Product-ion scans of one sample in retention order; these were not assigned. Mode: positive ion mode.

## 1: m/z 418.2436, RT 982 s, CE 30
MZ = np.array([59.060,70.074,88.112,93.016,145.902])
h = np.array([66,48,100,54,61])

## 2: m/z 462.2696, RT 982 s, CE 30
MZ = np.array([55.051,88.112,102.128,188.067,450.851,457.005])
h = np.array([51,100,61,54,52,55])

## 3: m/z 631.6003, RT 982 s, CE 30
MZ = np.array([67.054,69.070,81.070,83.085,95.085,97.101,97.888,109.101,121.102,123.116,135.117])
h = np.array([39,67,69,77,100,73,27,80,39,40,29])

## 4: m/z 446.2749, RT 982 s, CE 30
MZ = np.array([85.106,88.112,102.128,192.991,277.006])
h = np.array([32,100,60,37,33])

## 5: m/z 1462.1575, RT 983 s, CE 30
MZ = np.array([184.073,253.288,294.279,321.318,577.555,578.556,603.571,604.574])
h = np.array([12,3,3,3,90,12,100,10])

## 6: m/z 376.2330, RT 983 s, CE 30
MZ = np.array([88.112,97.065,356.184,359.098])
h = np.array([100,74,66,63])

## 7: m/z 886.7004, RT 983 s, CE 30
MZ = np.array([109.943,184.073,256.266,848.779])
h = np.array([5,100,6,6])

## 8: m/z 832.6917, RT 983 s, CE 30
MZ = np.array([88.112,123.075,153.997,184.073,185.077,186.078,481.701,604.580,691.558,774.642])
h = np.array([4,3,3,100,8,5,3,5,5,6])

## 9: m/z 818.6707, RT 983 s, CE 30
MZ = np.array([184.073,205.191,241.926,268.263,274.863,638.613])
h = np.array([100,26,23,54,21,54])

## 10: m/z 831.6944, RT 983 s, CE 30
MZ = np.array([88.112,97.101,184.052,184.073,185.077,186.078,299.968,425.029,603.573,790.578])
h = np.array([8,3,7,100,32,13,3,3,10,3])

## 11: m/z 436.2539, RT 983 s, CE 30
MZ = np.array([57.070,122.472,149.023,151.602,167.034,255.582])
h = np.array([9,8,100,8,14,8])

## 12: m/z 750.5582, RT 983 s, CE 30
MZ = np.array([88.112,93.958,184.075,185.076])
h = np.array([100,5,11,6])

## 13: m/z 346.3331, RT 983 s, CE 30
MZ = np.array([59.060,88.111,113.059,141.823])
h = np.array([100,95,81,78])

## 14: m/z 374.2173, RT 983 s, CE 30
MZ = np.array([88.112,118.122,126.418,204.976])
h = np.array([100,64,53,62])

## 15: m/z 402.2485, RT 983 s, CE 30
MZ = np.array([65.020,88.112,102.127,309.841,314.906])
h = np.array([50,100,60,50,49])

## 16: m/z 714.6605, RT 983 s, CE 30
MZ = np.array([80.366,83.195,101.563,113.060,153.532,178.135,256.426,424.059])
h = np.array([51,48,52,100,54,47,59,49])

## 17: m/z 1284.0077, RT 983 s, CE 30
MZ = np.array([239.795,462.544,586.149,986.850])
h = np.array([82,93,91,100])

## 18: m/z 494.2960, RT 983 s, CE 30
MZ = np.array([59.060,128.926,148.024,236.781,243.246])
h = np.array([95,81,77,93,100])

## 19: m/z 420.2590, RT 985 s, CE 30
MZ = np.array([54.572,54.949,55.144,59.060,73.195,85.083])
h = np.array([90,96,88,100,90,89])

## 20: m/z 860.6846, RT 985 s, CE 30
MZ = np.array([178.907,184.073,185.076,272.104,736.682,803.618])
h = np.array([6,100,15,11,7,8])

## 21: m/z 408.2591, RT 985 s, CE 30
MZ = np.array([56.343,65.145,94.111,97.065,154.276])
h = np.array([84,100,76,78,86])

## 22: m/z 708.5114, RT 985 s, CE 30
MZ = np.array([101.018,439.207,453.915,495.266,551.328,552.329,607.393,663.454])
h = np.array([7,13,7,93,100,10,78,40])

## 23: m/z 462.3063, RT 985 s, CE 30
MZ = np.array([59.060,88.112,102.127,123.080,305.874,409.934])
h = np.array([36,100,70,42,37,37])

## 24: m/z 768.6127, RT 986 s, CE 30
MZ = np.array([83.995,160.996,164.008,184.073,200.047,213.191,250.253,303.084,316.736,363.290,365.305,626.593,627.565,681.891,725.535,751.518])
h = np.array([25,27,32,31,27,27,100,28,26,52,42,27,41,32,36,29])

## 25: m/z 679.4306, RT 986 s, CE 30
MZ = np.array([77.089,415.502,455.180,458.877,463.344,511.242,512.245,551.340,567.315])
h = np.array([6,6,19,6,8,100,9,7,7])

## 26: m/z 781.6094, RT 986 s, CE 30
MZ = np.array([110.022,118.123,122.054,184.073])
h = np.array([60,100,53,59])

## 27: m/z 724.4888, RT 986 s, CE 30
MZ = np.array([110.928,113.060,141.887,214.796,374.966,511.246,517.900])
h = np.array([39,50,39,41,43,100,39])

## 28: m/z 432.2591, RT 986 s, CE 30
MZ = np.array([88.112,97.064,101.059,159.065])
h = np.array([100,28,20,33])

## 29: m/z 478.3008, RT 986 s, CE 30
MZ = np.array([60.014,88.112,225.247,337.862])
h = np.array([8,100,5,6])

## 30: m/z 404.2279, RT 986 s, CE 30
MZ = np.array([87.886,88.112,102.128,115.074])
h = np.array([23,100,22,25])

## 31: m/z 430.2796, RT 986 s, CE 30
MZ = np.array([88.112,102.127,108.057,122.062,348.880])
h = np.array([100,36,29,29,33])

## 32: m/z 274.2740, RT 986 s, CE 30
MZ = np.array([111.081,113.060,113.993,193.123,274.274])
h = np.array([12,16,12,13,100])

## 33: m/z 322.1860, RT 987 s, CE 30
MZ = np.array([82.972,99.044,134.939,274.888])
h = np.array([100,92,73,79])

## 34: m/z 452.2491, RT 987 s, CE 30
MZ = np.array([64.038,89.059,133.085,194.018])
h = np.array([50,100,90,62])

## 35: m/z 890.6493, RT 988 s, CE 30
MZ = np.array([109.101,121.101,149.134,179.022,440.529])
h = np.array([93,79,100,69,76])

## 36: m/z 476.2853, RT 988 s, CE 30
MZ = np.array([59.060,74.096,88.112,200.149,224.986,235.863,322.351,355.290])
h = np.array([60,43,100,33,40,31,30,32])

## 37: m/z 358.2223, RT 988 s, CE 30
MZ = np.array([88.112,224.151,293.195,352.841])
h = np.array([100,31,29,30])

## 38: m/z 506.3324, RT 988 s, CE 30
MZ = np.array([57.034,88.112,331.779])
h = np.array([24,100,29])

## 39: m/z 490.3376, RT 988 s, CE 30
MZ = np.array([59.060,68.453,83.862,88.112,134.255,307.972])
h = np.array([37,18,19,100,20,20])

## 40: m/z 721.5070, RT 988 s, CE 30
MZ = np.array([85.101,119.840,229.149,579.566,580.566])
h = np.array([42,40,42,91,100])

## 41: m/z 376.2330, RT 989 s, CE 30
MZ = np.array([59.060,88.112,111.970,189.162,212.230])
h = np.array([50,100,42,36,43])

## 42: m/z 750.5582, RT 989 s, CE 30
MZ = np.array([80.693,88.112,129.148,136.353])
h = np.array([3,100,4,4])

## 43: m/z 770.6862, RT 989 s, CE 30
MZ = np.array([88.112,238.254,250.253,268.264,590.586])
h = np.array([100,3,28,3,3])

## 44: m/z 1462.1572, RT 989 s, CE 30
MZ = np.array([502.872,577.555,578.554,604.576])
h = np.array([64,100,70,79])

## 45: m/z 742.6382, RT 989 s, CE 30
MZ = np.array([81.070,251.935,337.274,339.287,351.289,557.188])
h = np.array([43,29,100,40,82,30])

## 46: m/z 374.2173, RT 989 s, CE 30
MZ = np.array([51.245,55.074,88.112,91.491,102.127,115.217,181.764,303.640])
h = np.array([44,55,100,44,50,48,48,55])

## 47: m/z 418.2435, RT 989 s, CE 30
MZ = np.array([74.096,88.112,102.127,258.112])
h = np.array([49,100,72,38])

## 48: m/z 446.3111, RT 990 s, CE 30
MZ = np.array([52.946,88.112,102.127,275.125,349.723])
h = np.array([35,100,40,39,37])

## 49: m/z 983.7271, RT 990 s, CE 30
MZ = np.array([164.126,226.826,268.265,282.075,300.082,332.094,666.639])
h = np.array([22,22,34,62,50,22,100])

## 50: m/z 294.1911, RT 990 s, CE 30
MZ = np.array([59.958,193.123,253.929,258.002])
h = np.array([87,85,100,91])

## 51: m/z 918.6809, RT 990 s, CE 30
MZ = np.array([107.923,111.845,138.998,172.057,252.037,252.951,268.060,272.983,299.004,324.668,327.652,460.405,478.542,555.064,568.132,594.279,668.595,692.134,748.555,806.522,885.170,908.609])
h = np.array([85,83,91,100,85,100,91,89,82,92,93,92,98,83,99,84,98,85,82,88,85,85])

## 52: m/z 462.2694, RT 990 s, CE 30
MZ = np.array([88.112,102.128,131.897,136.032,237.820,244.904])
h = np.array([72,100,41,38,43,42])

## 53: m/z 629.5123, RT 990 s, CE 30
MZ = np.array([89.060,178.841,317.164,571.366,629.516])
h = np.array([36,25,30,34,100])

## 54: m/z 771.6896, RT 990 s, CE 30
MZ = np.array([88.112,89.115,184.073,238.252,250.253,251.256,268.265,631.565])
h = np.array([100,10,6,3,19,12,3,5])

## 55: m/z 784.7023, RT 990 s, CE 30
MZ = np.array([102.128,184.073,247.253,250.254])
h = np.array([100,7,2,2])

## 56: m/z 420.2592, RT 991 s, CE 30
MZ = np.array([58.743,77.021,168.124,179.112])
h = np.array([88,87,100,90])

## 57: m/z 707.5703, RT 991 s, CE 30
MZ = np.array([88.057,174.152,439.200,495.266,551.330,607.388,608.397,663.455,707.572])
h = np.array([10,10,14,100,94,77,17,56,30])

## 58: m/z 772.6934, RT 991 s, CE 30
MZ = np.array([88.112,89.115,184.073,187.233,189.167,250.254,251.257,341.938,631.563])
h = np.array([66,11,100,5,4,13,6,5,26])

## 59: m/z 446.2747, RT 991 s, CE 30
MZ = np.array([88.112,88.876,102.128,141.952,157.829])
h = np.array([100,57,69,63,71])

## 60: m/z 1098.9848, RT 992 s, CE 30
MZ = np.array([124.916,173.062,173.080,571.714,892.449])
h = np.array([5,13,100,7,7])

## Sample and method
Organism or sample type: Caenorhabditis elegans
Mass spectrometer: Thermo Orbitrap ID-X Tribrid
Method: positive mode lipidomics, C18
Medium: NGM plates with OP50, 51 mM NaCl
Genotype: wild type
Time: day 1 adult
Material: whole worms (day 1 adults)
Run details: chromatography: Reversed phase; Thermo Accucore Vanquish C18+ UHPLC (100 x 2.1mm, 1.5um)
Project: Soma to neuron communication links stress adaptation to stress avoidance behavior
